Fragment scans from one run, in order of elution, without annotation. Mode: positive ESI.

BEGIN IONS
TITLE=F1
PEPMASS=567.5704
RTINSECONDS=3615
310.3672 100
282.3206 89
309.3748 60
281.3254 60
311.3505 41
283.3157 33
328.3929 31
300.3215 24
327.3702 20
548.6660 20
299.3174 19
549.6447 15
329.3815 9
301.3365 6
312.3358 6
284.2959 5
END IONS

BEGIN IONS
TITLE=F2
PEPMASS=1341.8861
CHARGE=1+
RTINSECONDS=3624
1121.0226 100
1324.0255 83
634.7578 44
632.7441 43
958.3914 27
977.0496 19
1180.0743 18
1057.1804 17
1120.2220 15
789.5018 14
953.9286 13
838.6740 12
1136.7712 10
956.8038 10
283.2256 9
1178.8746 9
1252.7815 9
811.7734 8
END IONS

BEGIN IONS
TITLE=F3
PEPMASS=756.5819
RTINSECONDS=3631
393.3806 100
392.3871 71
615.7152 65
394.3698 54
364.3638 29
738.7417 25
697.6248 23
365.3513 17
363.3926 16
184.0219 14
737.7838 7
573.6409 3
614.9340 3
295.3360 3
696.7877 3
END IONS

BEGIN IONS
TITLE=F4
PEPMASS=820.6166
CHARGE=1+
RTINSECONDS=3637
184.0060 100
760.7119 20
761.6953 16
552.4769 16
679.6991 8
777.6897 8
508.5591 4
635.7146 2
678.7518 2
END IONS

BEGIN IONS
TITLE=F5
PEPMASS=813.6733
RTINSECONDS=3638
184.0311 100
753.6755 23
184.9969 14
795.8584 12
754.6943 12
752.7492 6
794.8245 4
629.8043 4
628.6688 4
186.0963 3
END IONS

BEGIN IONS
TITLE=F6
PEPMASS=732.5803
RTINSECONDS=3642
393.3231 100
392.3273 65
394.3085 57
183.9937 52
714.6716 39
340.3187 30
339.3175 18
365.2872 15
341.3101 14
713.7157 12
364.2928 11
366.2824 7
368.3553 5
367.3547 4
369.3656 3
185.0096 2
END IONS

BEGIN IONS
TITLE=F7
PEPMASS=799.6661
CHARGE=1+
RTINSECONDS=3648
658.7677 100
184.0844 89
657.8107 30
781.8160 15
185.0562 2
END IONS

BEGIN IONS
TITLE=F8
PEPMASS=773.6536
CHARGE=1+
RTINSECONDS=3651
184.0063 100
496.3934 11
756.7239 11
184.9847 9
755.7404 6
731.5447 5
END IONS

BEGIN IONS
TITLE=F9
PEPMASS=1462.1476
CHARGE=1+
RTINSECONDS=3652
392.3596 100
731.6587 100
730.7067 81
718.8022 74
393.4328 61
713.6089 41
983.0665 24
605.5507 22
462.3638 20
590.6034 20
1045.7620 19
705.1163 17
1445.7206 16
744.7347 15
732.9720 13
1308.1558 13
719.5801 11
982.0383 9
END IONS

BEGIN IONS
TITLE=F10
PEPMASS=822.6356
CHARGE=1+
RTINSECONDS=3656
184.0208 100
681.6902 75
763.7288 48
762.7358 38
582.5415 5
185.0170 4
639.8109 4
680.8230 4
778.6758 4
779.7031 3
638.7081 2
553.4768 2
END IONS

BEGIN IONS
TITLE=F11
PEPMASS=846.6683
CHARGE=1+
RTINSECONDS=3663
788.8320 100
661.8607 88
184.0737 37
705.6963 30
803.7038 27
787.7377 20
578.4596 9
786.8468 5
828.8334 5
661.1486 5
723.6876 4
704.7300 3
526.4703 3
END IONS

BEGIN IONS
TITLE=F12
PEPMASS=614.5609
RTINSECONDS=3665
579.6269 100
597.6688 88
314.3170 49
340.3403 39
341.3510 31
315.3361 30
313.2996 30
596.7763 19
339.3156 19
264.2699 6
578.7250 4
265.3217 4
262.3027 3
577.6871 3
596.0967 2
250.2506 2
584.6803 2
END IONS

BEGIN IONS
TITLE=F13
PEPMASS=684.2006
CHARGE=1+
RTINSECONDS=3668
359.0288 100
341.0179 98
355.0702 74
221.0845 50
429.0887 45
225.0430 35
149.0449 34
285.0098 23
239.0952 19
281.0514 17
299.0618 17
400.9846 17
475.0031 8
223.0638 8
266.9990 7
418.9957 7
207.0323 7
167.0555 7
END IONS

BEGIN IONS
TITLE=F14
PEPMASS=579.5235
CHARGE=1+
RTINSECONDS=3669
266.2301 100
265.2409 100
239.2160 48
240.2023 38
314.2979 28
313.2810 23
247.2279 23
248.2179 23
322.2860 19
504.5570 15
321.2820 14
135.0144 13
151.0811 9
149.0509 9
137.0489 9
165.1109 8
267.2213 7
123.0518 7
END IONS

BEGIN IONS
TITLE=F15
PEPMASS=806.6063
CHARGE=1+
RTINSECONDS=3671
392.3617 100
446.4292 65
415.4067 50
665.7451 23
788.7481 20
184.0321 16
361.3409 12
747.6548 11
418.3842 8
762.6751 7
294.3545 4
746.6860 3
421.4026 3
389.4099 3
763.6943 3
664.8356 2
420.4359 2
623.6492 2
END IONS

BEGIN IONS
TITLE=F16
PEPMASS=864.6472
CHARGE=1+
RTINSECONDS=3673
183.9950 100
804.6289 21
805.6714 14
681.7428 4
680.7216 4
679.6142 3
806.6723 3
803.7527 2
578.5451 2
END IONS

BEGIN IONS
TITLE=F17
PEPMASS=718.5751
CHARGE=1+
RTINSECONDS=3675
184.0107 100
577.6223 32
392.3522 13
478.4583 9
327.2808 3
480.4955 3
700.8043 2
END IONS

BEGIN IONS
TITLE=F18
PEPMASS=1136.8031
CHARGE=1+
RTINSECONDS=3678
1118.9098 100
632.7360 74
956.8745 22
794.7985 10
974.8712 9
650.6592 8
614.7565 5
812.6512 4
264.3236 3
END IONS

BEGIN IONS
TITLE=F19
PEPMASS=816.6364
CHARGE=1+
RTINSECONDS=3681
184.0488 100
757.6792 32
185.0438 27
186.0326 8
END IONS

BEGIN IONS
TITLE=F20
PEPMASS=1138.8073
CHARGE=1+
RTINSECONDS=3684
1120.9492 100
634.8169 30
633.7542 25
958.9905 11
632.7577 11
976.8846 5
795.9104 3
957.9597 3
796.8782 3
976.0070 3
651.8080 3
652.7463 2
814.9299 2
616.9166 2
END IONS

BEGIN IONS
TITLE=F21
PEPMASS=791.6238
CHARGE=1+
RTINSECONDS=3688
184.0732 100
185.0768 28
186.0776 18
124.9998 3
END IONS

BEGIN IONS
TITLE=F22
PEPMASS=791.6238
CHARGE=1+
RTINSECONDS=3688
183.9844 100
184.9809 28
185.9538 13
747.5738 4
649.5853 4
748.6539 3
731.5063 3
650.6746 3
END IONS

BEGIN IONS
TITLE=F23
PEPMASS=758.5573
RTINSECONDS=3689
184.0414 100
393.3807 39
392.4091 31
394.4048 18
366.3930 17
365.3748 14
617.7439 10
740.7826 8
367.4197 6
739.7614 6
364.3409 5
504.4642 2
698.6726 2
END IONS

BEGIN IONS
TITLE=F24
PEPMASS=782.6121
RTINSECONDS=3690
641.6914 100
421.4028 35
184.0379 31
723.6218 31
420.3990 25
390.3464 19
393.3761 15
422.4044 14
722.6830 11
764.7357 10
392.3733 10
362.3396 8
599.6359 6
763.7141 6
361.3210 5
394.3480 4
444.4133 3
363.3476 3
END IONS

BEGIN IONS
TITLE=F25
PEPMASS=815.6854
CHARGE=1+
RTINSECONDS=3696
184.0307 100
185.0043 28
797.9179 18
186.0269 6
797.0266 2
END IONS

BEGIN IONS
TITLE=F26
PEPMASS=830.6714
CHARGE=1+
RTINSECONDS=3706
184.0233 100
771.6716 64
446.5074 51
772.8333 38
812.9517 28
787.8221 27
185.0720 25
645.8009 14
821.6106 11
801.1118 9
647.6492 9
770.6912 9
706.8543 8
689.6203 8
822.5133 8
631.6588 6
385.2849 6
526.4452 5
END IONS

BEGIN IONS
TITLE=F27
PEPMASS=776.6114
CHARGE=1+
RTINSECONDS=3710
652.7002 100
183.9928 45
635.6779 21
392.2972 11
184.9745 7
634.7047 6
185.9690 4
385.2932 4
758.6674 3
END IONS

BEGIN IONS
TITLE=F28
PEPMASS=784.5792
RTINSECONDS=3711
184.0228 100
725.6442 32
643.7147 23
724.6608 18
642.7255 15
601.6418 7
392.3545 5
184.9766 4
391.3800 4
447.4329 4
393.3672 4
390.3957 4
394.3825 3
446.4172 3
766.7573 3
629.6715 3
641.8105 2
600.6454 2
END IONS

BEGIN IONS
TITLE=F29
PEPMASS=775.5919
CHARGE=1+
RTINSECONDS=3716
184.0732 100
185.0768 26
186.0776 16
124.9998 4
END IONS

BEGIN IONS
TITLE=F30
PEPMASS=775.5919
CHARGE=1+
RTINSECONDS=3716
184.0509 100
634.7621 56
185.0223 34
186.0348 17
506.4911 6
732.6376 6
505.4489 6
731.6728 5
633.7681 5
496.5444 4
END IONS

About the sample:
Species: Papio anubis
Acquired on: LTQ Orbitrap Velos (Thermo Scientific)
Study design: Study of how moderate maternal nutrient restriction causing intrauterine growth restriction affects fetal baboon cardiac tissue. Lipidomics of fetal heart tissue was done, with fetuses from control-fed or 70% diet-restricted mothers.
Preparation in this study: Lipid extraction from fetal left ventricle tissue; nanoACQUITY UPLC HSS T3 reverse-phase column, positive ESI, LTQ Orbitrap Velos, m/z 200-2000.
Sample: material: fetal cardiac tissue
Study: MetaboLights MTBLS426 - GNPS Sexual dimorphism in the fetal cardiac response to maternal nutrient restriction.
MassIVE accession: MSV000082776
